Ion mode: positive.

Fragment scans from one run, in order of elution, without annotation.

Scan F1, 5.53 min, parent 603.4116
• [97.098,7]
• [189.113,5]
• [199.129,9]
• [325.281,5]
• [333.115,4]
• [335.178,4]
• [378.241,4]
• [401.192,4]
• [425.339,5]
• [540.368,4]
• [584.355,5]
• [600.359,8]
• [601.380,48]
• [603.405,100]

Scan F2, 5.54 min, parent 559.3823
• [119.084,3]
• [195.139,4]
• [205.119,2]
• [215.124,4]
• [227.123,3]
• [313.271,4]
• [321.243,3]
• [373.233,3]
• [399.243,3]
• [541.375,3]
• [556.299,3]
• [556.353,3]
• [557.360,24]
• [559.383,100]

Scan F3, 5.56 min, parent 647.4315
• [89.058,12]
• [199.133,12]
• [203.145,7]
• [215.131,12]
• [259.168,10]
• [333.196,8]
• [397.259,9]
• [494.317,8]
• [644.020,14]
• [644.384,12]
• [644.848,10]
• [645.421,29]
• [645.880,10]
• [647.435,100]

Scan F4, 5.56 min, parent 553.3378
• [89.061,15]
• [133.101,11]
• [143.105,10]
• [152.096,8]
• [186.106,9]
• [199.134,11]
• [291.192,14]
• [305.249,10]
• [533.348,11]
• [535.340,12]
• [550.315,15]
• [551.305,26]
• [551.328,23]
• [553.335,100]

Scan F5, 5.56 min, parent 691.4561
• [184.074,20]
• [215.130,14]
• [227.125,18]
• [319.224,17]
• [365.202,13]
• [381.255,13]
• [688.351,22]
• [688.436,20]
• [688.887,13]
• [689.305,14]
• [689.398,42]
• [689.450,62]
• [689.900,19]
• [691.461,100]

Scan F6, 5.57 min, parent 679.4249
• [89.061,23]
• [133.086,28]
• [213.136,23]
• [333.204,23]
• [477.300,29]
• [491.303,31]
• [492.313,27]
• [645.418,27]
• [661.428,33]
• [676.400,50]
• [676.709,22]
• [676.891,50]
• [677.382,100]
• [677.899,32]

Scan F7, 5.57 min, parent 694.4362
• [125.097,17]
• [133.085,28]
• [199.130,17]
• [227.126,25]
• [367.192,15]
• [391.237,15]
• [407.203,19]
• [673.421,15]
• [691.372,26]
• [691.462,100]
• [691.915,19]
• [692.417,35]
• [692.454,38]
• [692.915,35]

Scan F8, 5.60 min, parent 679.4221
• [133.084,4]
• [171.097,3]
• [469.240,3]
• [491.314,14]
• [663.360,3]
• [663.416,3]
• [675.404,4]
• [676.402,13]
• [677.066,3]
• [677.373,27]
• [677.436,9]
• [677.491,6]
• [677.886,9]
• [679.419,100]

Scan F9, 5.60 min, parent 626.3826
• [227.202,5]
• [274.935,6]
• [287.951,5]
• [289.944,5]
• [477.993,5]
• [541.008,9]
• [559.013,6]
• [622.028,5]
• [623.033,100]
• [623.338,9]
• [624.034,28]
• [624.363,5]
• [624.858,6]
• [626.383,7]

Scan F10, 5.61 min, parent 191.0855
• [99.081,19]
• [123.083,8]
• [132.073,9]
• [137.096,6]
• [166.070,7]
• [189.066,15]
• [191.084,100]

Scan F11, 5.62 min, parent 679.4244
• [89.061,9]
• [133.080,6]
• [148.122,5]
• [199.131,6]
• [215.127,8]
• [295.176,5]
• [481.207,5]
• [491.329,11]
• [492.321,5]
• [676.398,16]
• [676.909,8]
• [677.372,47]
• [677.899,9]
• [679.416,100]

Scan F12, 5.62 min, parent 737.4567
• [133.088,30]
• [199.132,33]
• [213.120,32]
• [215.126,66]
• [260.113,33]
• [321.249,30]
• [331.268,27]
• [335.221,26]
• [533.312,26]
• [567.865,27]
• [573.266,34]
• [734.427,100]
• [734.901,31]
• [735.472,92]

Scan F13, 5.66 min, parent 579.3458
• [133.103,11]
• [171.112,9]
• [261.115,15]
• [275.126,17]
• [307.266,12]
• [335.221,16]
• [428.262,13]
• [451.231,9]
• [563.368,12]
• [576.332,9]
• [576.400,9]
• [577.334,64]
• [577.398,21]
• [579.353,100]

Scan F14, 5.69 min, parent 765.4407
• [133.085,10]
• [199.135,13]
• [215.132,9]
• [227.120,9]
• [437.218,13]
• [552.282,9]
• [609.328,9]
• [761.442,10]
• [762.413,10]
• [762.467,22]
• [762.985,9]
• [763.430,18]
• [763.494,17]
• [765.439,100]

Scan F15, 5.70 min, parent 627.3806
• [175.095,10]
• [215.131,8]
• [227.202,8]
• [245.226,7]
• [281.245,8]
• [307.266,14]
• [624.034,51]
• [624.369,34]
• [624.862,8]
• [625.048,9]
• [625.332,16]
• [625.372,23]
• [625.874,12]
• [627.383,100]

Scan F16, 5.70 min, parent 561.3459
• [91.053,8]
• [133.083,11]
• [177.104,9]
• [177.123,9]
• [178.111,9]
• [235.129,10]
• [307.261,27]
• [345.199,10]
• [346.206,9]
• [541.874,9]
• [558.845,9]
• [559.329,51]
• [559.398,19]
• [561.340,100]

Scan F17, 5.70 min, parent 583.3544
• [89.063,8]
• [177.111,20]
• [252.080,7]
• [281.241,7]
• [307.259,22]
• [466.827,7]
• [551.309,8]
• [563.346,9]
• [568.344,8]
• [580.350,48]
• [580.840,18]
• [581.310,18]
• [581.346,22]
• [583.356,100]

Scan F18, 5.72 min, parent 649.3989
• [89.057,13]
• [199.133,12]
• [227.202,14]
• [253.142,13]
• [307.259,28]
• [423.247,9]
• [525.287,9]
• [546.321,10]
• [646.367,23]
• [646.430,11]
• [647.380,48]
• [647.419,45]
• [647.889,13]
• [649.399,100]

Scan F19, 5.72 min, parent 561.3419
• [81.073,7]
• [89.057,9]
• [133.084,17]
• [177.109,10]
• [263.077,7]
• [307.260,16]
• [309.173,6]
• [345.201,12]
• [410.205,8]
• [541.346,9]
• [558.345,16]
• [559.322,32]
• [559.376,22]
• [561.345,100]

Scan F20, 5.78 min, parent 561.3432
• [89.062,14]
• [133.088,8]
• [177.106,5]
• [231.086,5]
• [245.138,7]
• [245.227,9]
• [249.146,7]
• [307.264,30]
• [308.260,10]
• [558.329,8]
• [558.370,6]
• [559.336,19]
• [559.375,21]
• [561.345,100]

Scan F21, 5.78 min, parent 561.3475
• [109.099,10]
• [123.115,7]
• [133.080,12]
• [229.152,7]
• [307.261,17]
• [308.264,12]
• [345.202,9]
• [359.214,7]
• [558.332,18]
• [558.385,6]
• [558.836,9]
• [559.338,22]
• [559.383,18]
• [561.342,100]

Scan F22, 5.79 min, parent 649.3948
• [117.089,4]
• [133.087,9]
• [157.124,4]
• [211.169,4]
• [215.122,5]
• [221.138,4]
• [251.079,6]
• [307.263,18]
• [629.398,15]
• [643.378,5]
• [646.390,28]
• [646.922,5]
• [647.343,46]
• [649.396,100]

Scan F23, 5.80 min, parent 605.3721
• [89.059,7]
• [133.085,18]
• [227.163,7]
• [245.226,9]
• [307.262,40]
• [415.238,7]
• [585.367,8]
• [585.867,8]
• [590.328,7]
• [602.357,35]
• [602.868,23]
• [603.361,37]
• [603.853,17]
• [605.369,100]

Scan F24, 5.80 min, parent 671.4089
• [89.061,8]
• [109.101,8]
• [177.115,7]
• [199.133,7]
• [263.232,7]
• [307.262,18]
• [309.272,6]
• [475.783,6]
• [651.405,7]
• [668.409,8]
• [668.911,28]
• [669.408,25]
• [669.885,9]
• [671.409,100]

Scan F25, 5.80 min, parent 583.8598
• [89.061,14]
• [109.100,9]
• [133.085,14]
• [245.228,11]
• [247.166,8]
• [307.264,24]
• [308.267,9]
• [563.350,7]
• [572.367,10]
• [580.346,11]
• [580.847,12]
• [581.348,25]
• [582.341,26]
• [583.857,100]

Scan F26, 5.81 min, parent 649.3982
• [133.087,11]
• [161.131,10]
• [177.113,16]
• [207.052,10]
• [307.262,32]
• [459.231,8]
• [629.408,8]
• [629.895,8]
• [645.430,7]
• [646.381,30]
• [646.906,20]
• [647.382,46]
• [647.881,14]
• [649.395,100]

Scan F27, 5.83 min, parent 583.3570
• [81.069,4]
• [89.059,5]
• [133.089,4]
• [263.240,14]
• [277.210,4]
• [307.263,20]
• [558.021,4]
• [563.859,6]
• [580.347,13]
• [580.402,5]
• [580.850,18]
• [581.344,18]
• [581.830,8]
• [583.358,100]

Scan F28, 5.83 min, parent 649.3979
• [133.087,8]
• [177.114,8]
• [215.127,8]
• [227.128,10]
• [233.070,6]
• [307.264,30]
• [629.400,9]
• [629.901,8]
• [637.904,6]
• [646.390,21]
• [647.376,16]
• [647.431,9]
• [647.882,7]
• [649.397,100]

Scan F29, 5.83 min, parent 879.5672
• [89.059,5]
• [177.113,4]
• [307.264,7]
• [308.258,4]
• [379.238,5]
• [391.221,4]
• [781.529,5]
• [782.542,4]
• [876.044,4]
• [876.554,7]
• [877.512,13]
• [877.551,22]
• [877.992,4]
• [879.565,100]

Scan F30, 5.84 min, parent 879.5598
• [133.085,6]
• [319.226,3]
• [578.350,3]
• [593.347,3]
• [781.550,3]
• [782.520,3]
• [859.533,3]
• [875.514,4]
• [876.537,4]
• [876.603,3]
• [877.487,9]
• [877.555,11]
• [877.814,5]
• [879.565,100]
